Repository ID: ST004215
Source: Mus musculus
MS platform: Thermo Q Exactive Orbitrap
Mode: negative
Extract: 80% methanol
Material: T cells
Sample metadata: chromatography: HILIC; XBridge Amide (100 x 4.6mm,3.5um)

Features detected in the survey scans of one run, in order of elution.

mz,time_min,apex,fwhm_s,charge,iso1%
161.0356,9.14,2.0e4,17,-,-
174.9923,9.14,1.9e4,9,-,-
89.0473,9.16,1.5e5,31,-,-
119.0389,9.16,3.2e4,39,-,-
231.0144,9.19,1.1e5,7,-,-
212.9806,9.19,1.0e5,9,-,-
197.0068,9.19,6.9e4,9,-,-
89.0153,9.19,6.9e4,48,-,-
116.0682,9.19,6.8e4,34,-,-
205.0353,9.19,3.0e4,12,-,-
199.1703,9.19,2.6e4,21,-,-
232.0825,9.19,2.1e4,39,-,-
210.9315,9.19,1.9e4,7,-,-
130.0824,9.22,2.2e5,38,-,-
116.0676,9.22,8.2e4,86,-,-
175.0249,9.22,7.1e4,10,-,-
99.0063,9.22,6.9e4,53,-,-
200.0564,9.22,6.7e4,10,-,-
130.0762,9.22,3.5e4,17,-,-
182.9701,9.22,3.0e4,7,-,-
234.0981,9.22,2.5e4,27,-,-
92.0256,9.22,2.4e4,27,-,-
255.1966,9.22,1.8e4,12,-,-
130.0511,9.25,4.3e5,26,-,-
141.0217,9.25,4.5e4,56,-,-
149.0469,9.25,3.8e4,33,-,-
168.0666,9.25,2.0e4,36,-,-
242.2204,9.25,1.6e4,21,-,-
192.9581,9.25,1.6e4,19,-,-
88.9372,9.28,1.5e5,10,-,-
286.0600,9.28,7.9e4,10,-,-
254.9676,9.28,4.8e4,48,-,-
115.9413,9.28,3.6e4,15,-,-
308.0987,9.28,2.5e4,22,-,-
119.0542,9.28,2.1e4,19,-,-
238.9938,9.31,1.1e5,46,-,-
156.9976,9.31,6.1e4,51,-,-
136.8916,9.31,5.9e4,41,-,-
190.0508,9.31,4.3e4,24,-,-
293.1757,9.31,3.6e4,120,-,-
129.0325,9.31,3.0e4,24,-,-
138.0304,9.31,2.9e4,9,-,-
203.0230,9.31,2.4e4,29,-,-
141.0619,9.31,2.2e4,57,-,-
120.0124,9.31,2.2e4,21,-,-
278.9287,9.31,1.7e4,24,-,-
156.9378,9.31,1.7e4,33,-,-
223.0199,9.34,7.6e4,50,-,-
141.0227,9.34,5.8e4,53,-,-
129.0606,9.34,3.0e4,29,-,-
124.0018,9.34,2.7e4,39,-,-
142.0411,9.34,2.7e4,50,-,-
129.0519,9.34,2.7e4,14,-,-
214.0487,9.34,2.6e4,39,-,-
94.9251,9.34,2.4e4,41,-,-
170.0570,9.34,2.4e4,19,-,-
188.0563,9.36,1.6e5,9,-,-
193.0981,9.36,3.6e4,156,-,-
140.8409,9.36,3.6e4,22,-,-
202.0262,9.36,2.6e4,36,-,-
164.0644,9.36,2.5e4,26,-,-
78.9861,9.36,2.5e4,56,-,-
260.1122,9.36,2.3e4,38,-,-
128.9015,9.36,2.1e4,21,-,-
193.0354,9.36,2.0e4,14,-,-
116.0859,9.36,1.8e4,24,-,-
182.0571,9.36,1.7e4,65,-,-
254.2206,9.36,1.7e4,14,-,-
129.9310,9.39,1.4e5,10,-,-
130.2425,9.39,1.3e5,10,-,-
172.9579,9.39,5.6e4,14,-,-
115.9399,9.39,4.7e4,26,-,-
92.9280,9.39,4.6e4,50,-,-
130.0985,9.39,4.1e4,39,-,-
127.8830,9.39,4.0e4,17,-,-
141.1925,9.39,3.7e4,26,-,-
130.0663,9.39,2.6e4,26,-,-
184.0381,9.39,2.5e4,53,-,-
118.0298,9.39,2.5e4,10,-,-
140.9719,9.39,2.4e4,45,-,-
132.8678,9.39,2.3e4,33,-,-
158.0612,9.39,1.9e4,19,-,-
177.0404,9.42,1.4e5,821,-,-
116.0674,9.42,8.1e4,26,-,-
141.0114,9.42,6.3e4,31,-,-
275.0537,9.42,6.2e4,31,-,-
141.0124,9.42,4.9e4,15,-,-
156.9841,9.42,4.4e4,45,-,-
348.0873,9.42,3.8e4,7,-,-
147.0192,9.42,2.2e4,9,-,-
213.1858,9.42,1.7e4,22,-,-
117.0556,9.45,2.1e5,15,-,-
87.0454,9.45,3.6e4,92,-,-
119.0305,9.45,3.6e4,26,-,-
129.0507,9.45,3.3e4,31,-,-
135.8947,9.45,2.2e4,36,-,-
277.0511,9.45,1.9e4,16,-,-
130.0825,9.48,2.4e5,55,-,-
199.0012,9.48,2.9e4,12,-,-
249.1132,9.48,2.3e4,17,-,-
